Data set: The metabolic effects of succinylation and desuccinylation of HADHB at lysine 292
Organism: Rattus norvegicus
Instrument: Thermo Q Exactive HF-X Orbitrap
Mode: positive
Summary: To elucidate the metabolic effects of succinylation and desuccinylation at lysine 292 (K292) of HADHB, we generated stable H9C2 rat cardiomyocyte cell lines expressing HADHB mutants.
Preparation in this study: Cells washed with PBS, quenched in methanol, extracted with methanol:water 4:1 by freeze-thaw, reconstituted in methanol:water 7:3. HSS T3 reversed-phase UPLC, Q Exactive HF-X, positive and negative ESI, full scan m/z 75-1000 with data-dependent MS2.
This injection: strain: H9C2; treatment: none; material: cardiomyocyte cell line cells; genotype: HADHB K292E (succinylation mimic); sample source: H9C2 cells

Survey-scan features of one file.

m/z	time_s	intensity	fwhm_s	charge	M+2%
230.0850	229	1.1e6	8	-	-
577.0029	229	1.0e6	5	-	-
259.2023	229	3.7e6	6	-	-
169.0857	229	1.4e6	14	-	-
647.8377	229	1.0e6	5	-	-
690.6233	230	4.7e6	5	3	-
663.0701	230	1.5e6	6	-	-
593.1576	230	1.3e6	9	-	-
575.2875	231	8.6e6	5	1	12
597.2651	231	4.1e6	5	1	-
486.2370	231	1.6e6	5	-	-
769.3890	231	1.1e6	5	3	-
417.5334	231	1.1e6	18	-	-
518.9649	231	1.0e6	7	3	-
111.5189	231	9.9e5	33	-	-
534.9561	231	9.7e5	7	3	-
582.2897	231	8.9e5	4	-	-
290.1428	232	3.2e6	5	-	-
339.0929	232	2.9e6	5	-	-
710.3622	232	1.1e6	13	-	-
611.8165	232	1.0e6	5	2	-
663.3154	232	1.4e6	10	-	-
592.3130	232	9.8e5	7	-	-
80.0500	233	8.2e6	3	-	-
153.0913	233	2.0e6	24	-	-
835.7842	233	1.3e6	5	3	-
299.1869	233	1.2e6	29	-	-
386.2739	233	1.0e6	5	-	-
662.8109	233	9.8e5	6	-	-
663.5617	233	9.7e5	5	-	-
111.0806	234	3.6e6	28	-	-
273.1666	234	2.7e6	8	-	-
439.2020	234	1.7e6	6	-	-
695.6261	234	1.1e6	3	-	-
188.1280	234	9.9e5	13	-	-
128.1070	235	2.5e6	8	-	-
251.1861	235	2.4e6	9	-	-
815.8280	235	1.3e6	3	-	-
417.2375	235	1.2e6	5	-	-
271.1515	235	1.1e6	8	-	-
690.8943	235	9.8e5	5	-	-
213.1482	235	9.2e5	9	-	-
80.0500	235	8.5e6	9	-	-
326.1054	236	1.6e6	16	-	-
532.1427	237	1.5e6	5	-	-
287.1467	237	1.3e6	6	-	-
331.1093	237	1.1e6	7	-	-
873.9454	238	4.7e6	6	2	-
646.8309	238	2.7e6	5	2	-
582.9622	238	1.6e6	5	3	-
434.1959	238	1.5e6	9	-	-
417.6757	238	1.3e6	15	-	-
472.1727	238	1.3e6	5	-	-
396.1473	238	1.2e6	5	-	-
520.2305	238	9.0e5	8	-	-
131.0856	238	1.4e6	5	-	-
734.1654	238	9.7e5	5	-	-
544.1433	239	1.6e6	4	-	-
487.1192	239	1.2e6	20	-	-
187.0840	239	1.1e6	5	-	-
571.8076	239	9.5e5	4	-	-
720.9778	239	9.3e5	8	-	-
721.3850	240	1.9e6	5	-	-
721.5802	240	1.8e6	7	-	-
528.3284	240	1.4e6	5	-	-
669.3343	240	1.3e6	5	-	-
315.1079	241	9.1e6	5	1	-
271.1155	241	1.0e6	5	-	-
120.0256	241	9.0e5	19	-	-
111.5413	241	8.8e5	18	-	-
630.3585	241	7.6e6	7	2	-
239.0897	241	2.7e6	6	-	-
915.9748	241	1.6e6	3	-	-
114.0737	241	9.3e5	8	-	-
732.7905	242	1.0e7	5	-	-
299.1489	242	5.3e6	7	-	-
732.3867	242	5.0e6	6	1	-
733.1851	242	4.2e6	6	-	-
135.0808	242	3.4e6	6	-	-
915.4882	242	2.1e6	4	-	-
915.7370	242	1.9e6	5	-	-
293.1857	242	1.7e6	11	-	-
165.0760	242	1.3e6	4	-	-
211.1332	242	1.1e6	18	-	-
234.1337	242	1.1e6	5	-	-
295.2112	242	9.9e5	7	-	-
251.1262	242	9.1e5	8	-	-
129.0546	242	9.0e5	22	-	-
111.0441	242	8.8e5	68	-	-
732.5897	243	8.7e6	7	1	-
321.1306	243	2.9e6	6	-	-
107.0858	243	1.9e6	17	-	-
380.2173	243	1.2e6	4	-	-
508.2999	244	4.0e6	5	2	-
317.1913	244	1.7e6	6	-	-
95.0608	244	9.4e5	45	-	-
218.2111	244	1.1e7	6	1	-
762.1802	244	9.8e5	6	-	-
80.0500	245	9.4e6	9	-	-
599.2820	245	2.5e6	8	-	-
468.1455	245	1.8e6	4	-	-
229.2278	245	1.7e6	8	-	-
762.4401	245	1.1e6	5	-	-
302.9876	246	7.1e6	7	1	-
234.9991	246	4.3e6	7	-	-
287.1135	246	3.2e6	5	-	-
177.0119	246	1.6e6	7	-	-
208.9915	246	1.4e6	8	-	-
120.9663	246	8.8e5	50	-	-
881.5484	247	3.9e6	3	-	-
599.5360	247	2.2e6	5	-	-
599.0321	247	1.7e6	7	-	-
268.9979	247	1.5e6	53	-	-
201.0062	247	1.3e6	5	-	-
247.1108	247	1.2e6	8	-	-
486.9528	247	1.1e6	22	-	-
209.9920	247	9.6e5	4	-	-
174.1857	247	9.5e5	7	-	-
548.5438	247	6.6e6	7	2	-
167.0555	247	3.3e6	5	-	-
192.0680	247	1.2e6	4	-	-
149.0446	248	6.2e6	5	-	-
197.1175	248	5.1e6	6	-	-
548.2963	248	4.9e6	7	2	-
191.0551	248	2.4e6	5	-	-
192.0509	248	2.2e6	5	-	-
242.0578	248	1.7e6	5	-	-
326.2162	248	1.7e6	5	-	-
191.0712	248	1.2e6	5	-	-
880.9478	249	8.4e6	5	2	-
544.1437	249	3.1e6	5	-	-
587.9738	249	2.3e6	5	-	-
179.1063	249	1.5e6	12	-	-
484.7896	249	1.4e6	5	-	-
189.1124	249	1.4e6	5	-	-
730.7178	249	1.3e6	6	3	-
573.3149	249	1.3e6	5	-	-
313.1619	250	2.4e6	8	-	-
329.1573	250	1.9e6	8	-	-
178.1028	250	1.6e6	5	-	-
300.1627	250	1.5e6	5	-	-
570.2767	250	1.2e6	6	-	-
630.8500	250	1.0e6	3	-	-
356.2638	250	1.0e6	5	-	-
271.1524	250	8.8e5	9	-	-
355.1295	250	8.8e5	3	-	-
266.0481	250	1.8e6	6	-	-
410.1414	250	1.8e6	3	-	-
172.0392	250	1.4e6	6	-	-
255.1587	250	1.2e6	14	-	-
241.2032	250	9.6e5	8	-	-
562.5492	250	9.2e5	9	-	-
264.0471	251	2.7e6	5	-	-
772.9210	251	2.0e6	6	2	-
248.0758	251	1.8e6	6	-	-
562.7998	251	1.4e6	7	-	-
364.2241	251	1.2e6	7	-	-
709.6417	251	1.1e6	9	-	-
262.2368	251	1.0e6	5	-	-
146.0603	251	9.8e5	6	-	-
488.1531	252	5.6e6	5	1	-
110.0651	252	2.1e6	7	-	-
570.5250	252	1.9e6	9	-	-
528.3093	252	1.3e6	4	-	-
128.0756	252	9.9e5	6	-	-
456.1276	253	5.6e6	7	1	-
889.8983	253	4.2e6	4	2	-
234.2067	253	3.3e6	7	-	-
363.2278	253	2.7e6	6	-	-
180.1592	253	7.8e6	13	-	-
107.0708	253	5.4e6	14	-	-
186.1180	253	2.5e6	13	-	-
192.1018	253	2.0e6	5	-	-
201.0885	253	1.2e6	13	-	-
318.1710	254	2.9e6	9	1	-
89.0601	254	2.8e6	25	-	-
216.1958	254	1.3e6	7	-	-
519.1363	254	1.1e6	103	-	-
290.1429	256	7.7e6	5	1	-
933.4678	256	2.2e6	7	-	-
709.9322	256	1.1e6	22	-	-
238.0888	256	7.9e6	5	-	-
304.1576	256	4.1e6	5	-	-
278.9889	256	2.0e6	5	-	-
714.6401	256	1.3e6	13	-	-
400.2913	256	1.2e6	7	-	-
370.2427	256	9.0e5	4	-	-
433.2398	257	1.2e6	5	-	-
659.7444	257	1.2e6	7	-	-
119.0492	257	1.1e6	4	-	-
792.4191	258	3.7e6	8	-	-
792.6187	258	2.5e6	8	-	-
755.8053	258	8.8e5	7	-	-
225.0424	259	2.2e6	4	-	-
792.8250	259	2.7e6	11	-	-
659.6715	259	1.1e6	13	-	-
305.2219	260	2.0e6	6	-	-
257.1360	260	1.1e6	7	-	-
183.1381	260	9.3e5	16	-	-
150.0911	260	8.9e5	5	-	-
209.0382	261	1.7e6	4	-	-
127.1118	262	1.8e6	8	-	-
755.8490	262	1.2e6	7	-	-
216.1599	262	2.3e6	5	-	-
448.2112	262	1.7e6	11	-	-
910.9232	262	1.5e6	4	2	-
147.0307	262	1.0e6	54	-	-
637.3661	263	2.6e6	6	2	-
477.2642	263	1.7e6	4	-	-
337.1240	263	1.3e6	5	-	-
524.1757	263	9.9e5	4	-	-
260.1637	264	6.0e6	8	1	-
358.1410	264	4.5e6	8	1	-
218.1211	264	2.9e6	5	-	-
198.1484	264	1.8e6	4	-	-
835.5256	264	1.5e6	5	-	-
659.5907	264	1.2e6	6	-	-
440.1853	264	1.0e6	3	-	-
177.1270	265	1.6e6	6	-	-
355.0644	265	1.3e6	17	-	-
340.1578	265	2.2e6	4	-	-
166.1062	265	1.3e6	4	-	-
353.1881	265	1.1e6	4	-	-
188.1280	265	9.5e5	8	-	-
589.3000	266	5.2e6	4	1	-
611.2807	266	2.6e6	4	-	-
658.8265	266	1.4e6	5	1	-
198.0045	267	4.6e6	5	-	-
486.2365	267	1.0e6	4	-	-
634.3000	267	9.1e5	3	-	-
183.0786	268	4.9e6	7	-	-
521.2897	268	1.4e6	5	-	-
621.4411	269	1.5e6	3	-	-
741.3825	269	9.9e5	8	-	-
163.0752	270	2.8e6	5	-	-
309.2270	270	1.5e6	7	-	-
210.0212	270	1.3e6	4	-	-
526.2229	271	1.6e6	5	-	-
187.0648	271	1.7e6	7	-	-
99.0807	271	1.3e6	14	-	-
316.2845	272	9.0e5	6	-	-
881.5473	273	5.0e6	7	-	-
933.4655	273	3.4e6	5	-	-
291.2363	273	2.7e6	6	-	-
144.1381	273	2.2e6	5	-	-
165.0113	273	2.1e6	4	-	-
556.1443	273	1.6e6	5	-	-
565.3165	273	1.3e6	4	-	-
239.1252	273	9.1e5	4	-	-
157.0250	274	5.6e6	5	2	-
793.6490	274	1.6e6	11	-	-
177.5384	274	9.4e5	5	-	-
161.0959	274	8.8e5	6	-	-
171.1495	274	4.3e6	9	-	-
296.1614	274	1.9e6	3	-	-
864.9415	274	1.8e6	6	2	-
149.0366	274	1.5e6	3	-	-
172.1697	274	1.1e6	11	-	-
370.2796	274	1.0e6	3	-	-
180.0443	274	8.8e5	60	-	-
225.0425	275	1.3e6	4	-	-
340.2324	276	1.6e6	4	-	-
835.3607	276	1.3e6	4	-	-
472.1569	277	1.3e6	4	-	-
251.1639	277	1.3e6	21	-	-
267.1227	277	1.1e6	5	-	-
83.0666	277	1.0e6	20	-	-
556.2301	277	2.1e6	4	-	-
318.2991	277	1.4e6	11	-	-
722.8848	278	5.9e6	6	2	-
167.1065	278	2.0e6	22	-	-
414.3056	279	1.9e6	5	-	-
318.1736	279	1.8e6	5	-	-
173.0855	279	1.7e6	6	-	-
367.2367	279	1.2e6	8	-	-
180.0444	280	1.2e6	78	-	-
658.3644	280	1.1e6	4	-	-
311.0899	280	9.5e5	7	-	-
621.5645	280	9.3e5	6	-	-
835.4224	281	1.3e6	8	-	-
146.9802	281	1.0e6	104	-	-
80.0500	282	9.1e6	21	-	-
114.0377	283	4.9e6	6	-	-
357.0868	283	3.6e6	5	-	-
352.1319	283	2.0e6	6	-	-
384.2607	283	1.7e6	5	-	-
307.1112	283	1.4e6	6	-	-
232.1005	283	1.4e6	4	-	-
147.0622	283	1.2e6	9	-	-
236.0433	283	1.1e6	5	-	-
516.1834	283	9.1e5	8	-	-
835.2032	284	3.3e6	8	-	-
793.4477	285	2.5e6	6	-	-
458.3317	285	1.3e6	5	-	-
933.4094	286	2.0e6	6	-	-
853.1864	286	1.6e6	6	2	-
169.0858	286	1.5e6	7	-	-
242.1749	286	1.3e6	4	-	-
233.1160	286	8.9e5	14	-	-
853.4413	287	2.6e6	9	2	-
286.0924	287	1.9e6	4	-	-
281.1373	287	9.5e5	5	-	-
133.1013	288	1.2e6	32	-	-
428.2841	288	1.0e6	3	-	-
462.2272	288	9.9e5	7	-	-
80.0500	289	9.4e6	7	-	-
230.1751	289	8.0e6	4	-	-
212.1645	289	5.9e6	5	-	-
184.1694	289	1.6e6	4	-	-
252.1566	289	1.3e6	5	-	-
109.5217	289	3.4e6	177	-	-
157.1222	289	1.5e6	7	-	-
287.0481	289	1.3e6	4	-	-
261.1260	290	2.4e6	7	-	-
881.7210	291	2.1e6	5	-	-
610.1862	291	1.7e6	98	-	-
616.2333	291	1.2e6	4	-	-
197.1535	291	9.0e5	39	-	-
572.1742	292	1.1e6	4	-	-
933.4696	293	2.2e6	10	-	-
249.1472	293	1.3e6	6	-	-
191.1429	294	8.7e5	4	-	-
232.1370	295	3.8e6	6	-	-
200.1638	295	2.1e6	10	-	-
177.0906	295	1.5e6	4	-	-
215.9825	295	9.0e5	13	-	-
257.2222	295	3.3e6	4	-	-
198.1857	295	3.0e6	4	-	-
238.1774	295	1.8e6	4	-	-
396.1462	295	1.7e6	9	-	-
181.1587	295	1.6e6	5	-	-
171.1376	295	1.4e6	13	-	-
163.1478	295	1.3e6	4	-	-
139.0177	296	6.0e6	209	-	-
558.2494	296	4.8e6	4	1	-
526.2237	296	1.9e6	5	-	-
786.5940	296	1.2e6	11	-	-
81.5211	297	4.7e6	44	-	-
310.1784	297	1.3e6	3	-	-
144.1381	297	1.0e6	5	-	-
208.1551	297	9.6e5	4	-	-
340.1580	298	3.6e6	4	-	-
180.1025	298	1.2e6	7	-	-
570.1940	298	1.1e6	4	-	-
332.1886	298	1.7e6	5	-	-
384.2952	298	1.5e6	6	-	-
293.1962	298	1.1e6	6	-	-
151.0052	298	1.1e6	46	-	-
684.1983	298	1.0e6	31	-	-
315.1771	298	9.5e5	6	-	-
179.1065	298	9.1e5	37	-	-
202.2163	299	1.5e6	8	-	-
257.2582	299	1.1e6	8	-	-
367.2683	299	9.2e5	4	-	-
618.3085	299	9.1e5	8	-	-
290.2676	300	2.9e6	8	1	-
159.1172	300	2.0e6	5	-	-
252.1054	300	1.2e6	4	-	-
361.1778	300	1.0e6	5	-	-
621.3155	300	9.5e5	6	-	-
560.2442	301	3.1e6	9	1	-
181.1222	301	2.4e6	10	-	-
153.1271	301	2.2e6	11	-	-
199.1326	301	1.2e6	5	-	-
241.1787	301	8.8e5	6	-	-
428.3218	301	1.5e6	6	-	-
610.1868	301	1.4e6	5	-	-
95.0495	301	9.9e5	28	-	-
611.1829	302	1.2e6	82	-	-
612.1816	302	8.9e5	52	-	-
101.0601	303	1.0e7	14	1	7
241.1044	303	9.2e6	13	1	-
262.2370	303	3.7e6	8	1	19
236.1486	303	3.5e6	14	-	-
900.9582	303	1.3e6	6	-	-
145.0649	304	5.6e6	7	1	-
163.0751	304	5.2e6	5	-	-
472.3496	304	1.7e6	4	-	-
881.5495	304	1.6e6	6	-	-
229.1435	304	1.5e6	6	-	-
193.1226	304	1.0e6	61	-	-
354.2482	304	9.3e5	6	-	-
167.9934	304	1.1e7	4	-	-
183.9884	304	4.0e6	5	-	-
318.1726	304	1.5e6	6	-	-
359.2369	304	1.3e6	4	-	-
141.1273	304	1.1e6	5	-	-
526.3137	304	9.5e5	17	-	-
181.0281	305	8.3e6	266	-	-
388.2254	306	6.4e6	6	1	-
269.1568	306	3.6e6	4	-	-
492.2366	306	1.4e6	3	-	-
223.1697	306	9.6e5	36	-	-
80.9483	306	8.7e5	4	-	-
526.2561	307	6.7e6	4	1	-
350.1590	307	4.4e6	4	-	-
300.2889	307	3.1e6	8	1	-
119.0855	307	2.7e6	8	-	-
209.0803	307	2.3e6	4	-	-
398.2744	307	2.3e6	5	-	-
